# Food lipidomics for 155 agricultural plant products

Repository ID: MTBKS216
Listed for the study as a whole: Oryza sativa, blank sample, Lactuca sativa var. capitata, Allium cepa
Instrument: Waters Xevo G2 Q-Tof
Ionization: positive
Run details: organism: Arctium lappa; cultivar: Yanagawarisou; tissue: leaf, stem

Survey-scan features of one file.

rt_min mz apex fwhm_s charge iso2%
8.80 149.930 1.0e3 5 - -
8.80 895.564 3.9e2 4 - -
8.80 1318.406 3.8e2 3 1 -
8.80 338.340 2.8e2 2 - -
8.80 872.579 1.2e3 11 - -
8.80 758.577 8.1e2 2 - -
8.80 695.466 5.7e2 2 - -
8.80 692.525 3.1e2 3 - -
8.80 719.654 3.1e2 2 - -
8.81 1277.389 1.0e3 5 - -
8.81 892.830 4.5e2 5 1 -
8.81 751.715 4.0e2 4 - -
8.81 279.156 3.0e2 1 - -
8.81 1276.353 1.2e3 4 1 -
8.81 749.608 7.0e2 4 - -
8.81 690.618 3.7e2 2 - -
8.82 678.617 8.5e2 4 - -
8.82 383.364 5.3e2 4 - -
8.82 673.486 2.9e2 9 - -
8.82 170.128 1.1e3 3 - -
8.82 383.369 6.8e2 7 - -
8.82 894.545 5.2e2 9 - -
8.82 825.792 4.7e2 2 - -
8.82 927.818 3.7e2 3 - -
8.83 1063.943 8.3e2 2 - -
8.83 411.392 5.1e2 3 - -
8.83 713.471 4.9e2 3 - -
8.83 750.628 4.1e2 4 - -
8.83 784.590 4.0e2 3 - -
8.83 207.158 3.8e2 7 - -
8.83 719.468 3.0e2 4 - -
8.83 111.092 2.8e2 16 - -
8.84 1064.928 8.0e2 4 1 -
8.84 891.808 7.4e2 3 - -
8.84 877.781 5.4e2 2 - -
8.84 679.617 4.9e2 4 1 -
8.84 879.817 3.1e2 2 - -
8.85 852.786 1.1e3 4 1 31
8.85 691.625 5.8e2 9 - -
8.85 688.488 3.4e2 3 - -
8.85 392.298 5.5e2 5 - -
8.85 687.604 3.9e2 1 - -
8.85 537.435 8.3e2 3 - -
8.85 713.495 5.6e2 4 - -
8.85 783.562 5.3e2 2 - -
8.85 170.137 5.1e2 2 - -
8.85 780.558 4.4e2 3 - -
8.85 759.560 4.0e2 10 - -
8.85 873.608 3.0e2 2 - -
8.86 749.715 5.6e2 1 - -
8.86 1281.349 4.2e2 1 - -
8.86 690.619 1.0e3 2 - -
8.86 872.555 5.6e2 3 1 -
8.86 169.136 4.1e2 3 - -
8.86 575.506 4.1e2 3 - -
8.86 782.558 3.6e2 6 - -
8.87 712.477 7.9e2 4 - -
8.87 1371.263 4.4e2 4 - -
8.87 891.827 3.1e2 2 - -
8.87 139.122 2.8e2 6 - -
8.87 190.959 7.4e2 6 - -
8.87 695.464 4.5e2 4 - -
8.87 697.484 2.9e2 3 - -
8.88 690.523 1.2e3 4 - -
8.88 167.033 3.7e2 3 - -
8.88 838.779 3.3e2 3 - -
8.89 1398.296 5.3e2 2 - -
8.89 617.628 3.4e2 9 - -
8.89 217.194 3.4e2 3 - -
8.90 635.647 8.7e2 6 - -
8.90 716.531 3.7e2 4 - -
8.90 697.468 3.3e2 7 - -
8.91 689.621 3.3e2 6 - -
8.91 782.588 3.0e2 7 - -
8.92 748.692 1.2e3 7 - -
8.92 838.790 6.9e2 9 - -
8.92 918.843 3.1e2 7 - -
8.93 1395.274 1.2e3 7 - -
8.93 1397.278 8.6e2 6 - -
8.93 747.677 6.3e2 5 - -
8.93 711.605 6.0e2 7 - -
8.93 917.823 4.9e2 5 - -
8.93 167.036 3.4e2 4 - -
8.93 718.641 3.3e2 8 - -
8.95 675.606 9.0e2 10 1 -
8.95 734.676 8.0e2 4 - -
8.95 1381.277 4.9e2 6 - -
8.95 720.665 4.2e2 7 - -
8.95 171.151 3.5e2 11 - -
8.95 889.534 3.5e2 5 - -
8.95 129.104 3.3e2 8 - -
8.95 727.579 3.0e2 6 - -
8.96 810.792 7.1e2 4 - -
8.96 169.133 7.0e2 15 - -
8.96 537.441 4.3e2 12 - -
8.96 735.694 2.8e2 7 - -
8.99 723.682 1.1e3 6 - -
8.99 1376.238 5.4e2 9 1 -
8.99 666.616 5.3e2 5 - -
8.99 1382.243 5.2e2 9 - -
8.99 839.786 4.0e2 7 - -
8.99 782.542 4.0e2 6 - -
9.00 271.243 1.4e3 7 1 -
9.00 714.496 1.3e3 5 - -
9.00 398.392 9.3e2 6 - -
9.00 1379.260 4.1e2 7 - -
9.00 1376.182 3.9e2 5 - -
9.00 392.279 3.7e2 5 - -
9.00 299.280 3.2e2 7 - -
9.00 695.633 2.8e2 9 - -
9.02 395.365 1.3e3 7 - -
9.02 203.175 7.9e2 5 - -
9.02 1376.299 4.7e2 7 - -
9.02 688.473 3.6e2 11 - -
9.03 1353.220 1.3e3 7 1 -
9.03 842.779 1.2e3 5 - -
9.03 921.862 1.1e3 7 - -
9.03 715.510 1.0e3 5 1 -
9.03 203.182 9.1e2 5 - -
9.03 691.508 8.2e2 15 - -
9.03 231.209 7.8e2 7 - -
9.03 229.196 5.5e2 7 - -
9.03 193.194 3.9e2 6 - -
9.03 171.148 3.9e2 3 - -
9.03 719.468 3.8e2 9 - -
9.03 865.813 3.4e2 7 - -
9.03 673.480 3.1e2 5 - -
9.04 231.212 9.9e2 7 - -
9.04 724.689 8.9e2 7 - -
9.04 191.180 8.6e2 13 - -
9.04 285.260 6.4e2 7 - -
9.04 513.493 5.4e2 3 - -
9.04 843.766 4.9e2 3 - -
9.04 177.162 3.6e2 3 - -
9.04 149.133 3.6e2 5 - -
9.05 709.668 1.2e3 9 1 -
9.05 1022.896 1.2e3 8 - -
9.05 219.213 5.0e2 9 - -
9.05 137.135 4.7e2 10 - -
9.05 748.680 3.6e2 5 - -
9.06 1023.891 1.4e3 3 1 -
9.06 713.494 6.6e2 7 - -
9.06 257.229 6.2e2 3 - -
9.06 689.487 3.3e2 2 - -
9.06 691.699 3.1e2 3 - -
9.06 158.156 2.9e2 5 - -
9.07 129.103 2.9e2 4 - -
9.08 575.508 6.0e2 4 - -
9.08 721.740 5.7e2 4 - -
9.08 749.697 5.1e2 3 - -
9.09 661.669 6.9e2 6 - -
9.09 139.125 3.3e2 5 - -
9.09 427.368 3.1e2 4 - -
9.09 718.548 3.0e2 6 - -
9.11 1023.866 7.2e2 8 - -
9.11 1357.273 4.2e2 4 - -
9.11 736.752 2.9e2 5 - -
9.11 714.688 6.7e2 5 - -
9.12 391.287 1.4e3 4 - -
9.12 928.838 6.9e2 4 - -
9.12 209.079 3.4e2 2 - -
9.13 217.193 8.4e2 5 - -
9.13 758.569 7.3e2 3 1 -
9.13 695.444 4.8e2 14 - -
9.13 929.826 4.0e2 6 - -
9.14 660.669 1.1e3 2 - -
9.14 712.478 4.8e2 2 - -
9.14 950.861 3.6e2 3 - -
9.14 843.755 3.0e2 3 - -
9.15 1374.287 5.8e2 2 - -
9.15 756.550 3.4e2 6 - -
9.15 151.125 3.0e2 5 - -
9.15 1353.372 1.1e3 5 - -
9.15 872.577 1.1e3 20 - -
9.15 217.197 8.5e2 6 - -
9.15 1331.229 5.6e2 2 1 -
9.15 716.521 4.4e2 2 - -
9.15 1349.299 3.9e2 1 - -
9.15 111.092 3.7e2 2 - -
9.15 842.770 3.3e2 3 - -
9.15 1479.104 3.0e2 4 - -
9.16 149.024 9.5e2 20 - -
9.16 724.698 4.7e2 4 - -
9.16 695.461 4.4e2 2 - -
9.16 169.128 4.9e2 5 - -
9.16 129.106 4.2e2 6 - -
9.16 759.565 3.2e2 4 - -
9.16 734.673 6.9e2 2 - -
9.16 688.486 6.4e2 5 - -
9.16 467.445 4.4e2 2 - -
9.16 241.200 3.3e2 1 - -
9.16 207.153 3.2e2 7 - -
9.17 690.495 9.1e2 3 - -
9.17 411.386 4.6e2 4 - -
9.17 1330.209 4.5e2 2 - -
9.17 732.669 4.3e2 2 - -
9.17 111.089 3.5e2 4 - -
9.17 171.150 3.1e2 8 - -
9.17 1350.385 8.7e2 3 - -
9.17 537.441 6.9e2 5 - -
